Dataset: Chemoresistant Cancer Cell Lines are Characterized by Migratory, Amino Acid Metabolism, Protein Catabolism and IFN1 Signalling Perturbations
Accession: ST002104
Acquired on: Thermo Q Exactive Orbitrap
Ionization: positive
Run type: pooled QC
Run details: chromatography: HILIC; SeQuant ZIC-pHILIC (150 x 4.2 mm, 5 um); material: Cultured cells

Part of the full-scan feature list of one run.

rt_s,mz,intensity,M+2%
1122,139.0770,8.0e5,-
1123,268.9459,2.8e6,-
1123,306.9018,1.3e6,-
1123,137.1150,7.6e5,-
1126,680.5140,4.3e6,-
1126,137.0885,2.1e6,-
1126,210.0609,1.9e6,-
1126,145.0012,1.4e6,-
1126,144.9598,1.2e6,-
1127,176.8831,1.0e6,-
1127,139.0777,8.4e5,-
1128,268.8084,2.2e6,-
1128,214.8400,1.5e6,-
1128,350.7537,1.3e6,-
1129,212.8423,5.0e6,-
1130,270.8065,9.1e5,-
1130,243.9806,8.1e5,-
1131,310.8094,1.2e6,-
1131,424.1020,1.1e6,-
1131,841.6165,9.5e5,-
1131,617.8224,9.3e5,-
1132,123.9645,2.0e6,-
1133,841.7813,8.6e5,-
1134,146.9926,8.5e5,-
1135,212.8971,9.5e5,-
1136,96.9279,1.8e6,-
1136,918.1268,8.0e5,-
1137,137.0566,1.2e6,-
1137,306.0932,7.7e5,-
1137,145.0017,1.4e6,-
1137,618.0739,9.4e5,-
1139,137.0535,1.4e6,-
1139,617.9465,1.2e6,-
1139,144.9651,1.1e6,-
1140,123.0554,1.8e6,-
1142,144.9593,1.1e6,-
1143,714.6423,1.2e6,-
1145,325.8488,1.3e6,-
1148,455.3494,2.0e6,-
1149,283.8184,1.2e6,-
1149,841.8648,1.1e6,-
1149,842.0310,8.7e5,-
1150,194.8857,3.4e6,-
1150,145.9793,2.1e6,-
1150,714.7245,1.1e6,-
1150,841.7861,1.0e6,-
1150,137.0274,7.9e5,-
1151,205.1548,4.4e6,-
1151,265.1117,4.3e6,-
1151,328.8417,1.3e6,-
1151,659.7483,8.1e5,-
1152,144.9977,1.3e6,-
1153,918.3073,7.9e5,-
1155,281.8204,8.8e5,-
1159,228.1790,5.0e6,-
1159,777.1093,1.0e6,-
1160,144.9666,1.2e6,-
1161,659.9815,1.0e6,-
1162,145.0012,1.3e6,-
1162,137.0896,1.0e6,-
1163,659.6693,1.0e6,-
1164,236.9170,3.1e6,-
1164,659.9012,1.2e6,-
1164,260.1968,9.0e5,-
1164,277.2294,8.1e5,-
1166,842.0328,8.4e5,-
1168,349.2645,1.1e6,-
1168,841.9509,9.7e5,-
1168,618.0745,8.3e5,-
1171,714.7251,1.9e6,-
1172,659.7470,1.5e6,-
1173,841.6969,1.2e6,-
1174,374.2365,2.5e6,-
1174,714.9757,1.1e6,-
1174,779.5164,1.1e6,-
1174,715.0606,1.0e6,-
1174,612.7654,8.7e5,-
1176,714.4766,1.1e6,-
1177,145.0045,9.7e5,-
1178,709.7920,1.3e6,-
1178,144.9979,1.2e6,-
1178,137.0855,1.0e6,-
1178,128.0708,8.2e5,-
1178,618.9966,8.0e5,-
1179,659.8245,1.4e6,-
1179,106.0864,1.4e6,-
1179,618.3242,8.4e5,-
1180,598.0682,3.0e6,-
1180,779.6071,9.9e5,-
1180,387.2486,8.5e5,-
1180,659.9797,7.7e5,-
1180,618.1982,7.6e5,-
1180,714.5591,1.6e6,-
1182,714.7246,2.2e6,-
1182,841.6987,8.0e5,-
1183,714.6410,2.1e6,-
1183,144.9632,1.2e6,-
1184,453.8449,1.6e6,-
1184,397.1648,1.2e6,-
1184,777.1850,7.9e5,-
